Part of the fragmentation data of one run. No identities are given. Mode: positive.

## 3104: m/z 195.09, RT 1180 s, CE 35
M/Z:
89.07; 133.24; 137.92; 148.99; 151.20; 153.94; 159.16; 177.26
height:
76; 61; 1000; 44; 80; 81; 41; 90

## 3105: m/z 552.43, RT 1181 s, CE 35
M/Z:
544.94; 552.03
height:
389; 1000

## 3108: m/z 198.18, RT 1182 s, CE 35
M/Z:
68.96; 70.96; 71.82; 80.85; 83.21; 94.97; 97.11; 100.21; 107.09; 111.07; 121.18; 127.94; 139.14; 142.38; 156.43; 157.07; 166.20; 180.07
height:
793; 195; 486; 353; 924; 411; 1000; 166; 292; 167; 772; 187; 672; 166; 389; 248; 188; 385

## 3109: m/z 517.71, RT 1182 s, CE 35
M/Z:
283.09; 430.77; 500.04
height:
500; 1000; 425

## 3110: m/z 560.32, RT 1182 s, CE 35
M/Z:
226.28
height:
1000

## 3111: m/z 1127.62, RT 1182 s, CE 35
M/Z:
356.20; 359.66; 953.03; 1094.48
height:
676; 341; 895; 1000

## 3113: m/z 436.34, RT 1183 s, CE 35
M/Z:
137.13; 260.53; 389.56; 390.50; 391.19; 418.86
height:
45; 30; 37; 74; 1000; 95

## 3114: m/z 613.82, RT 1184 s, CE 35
M/Z:
568.56; 595.16; 598.02
height:
1000; 279; 125

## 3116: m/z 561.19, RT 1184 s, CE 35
M/Z:
273.96; 463.19
height:
460; 1000

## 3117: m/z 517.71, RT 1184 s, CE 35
M/Z:
353.14
height:
1000

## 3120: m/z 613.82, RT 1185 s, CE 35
M/Z:
341.44; 550.29; 567.78; 613.78
height:
344; 700; 264; 1000

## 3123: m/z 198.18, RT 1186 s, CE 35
M/Z:
68.99; 82.96; 95.13; 96.98; 100.06; 106.95; 120.93; 123.12; 124.04; 128.20; 156.48; 163.03; 180.21
height:
119; 859; 243; 320; 214; 616; 682; 501; 175; 497; 1000; 420; 370

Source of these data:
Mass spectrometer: LTQ-FT (Thermo Fisher Scientific)
This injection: blank injection
Dataset: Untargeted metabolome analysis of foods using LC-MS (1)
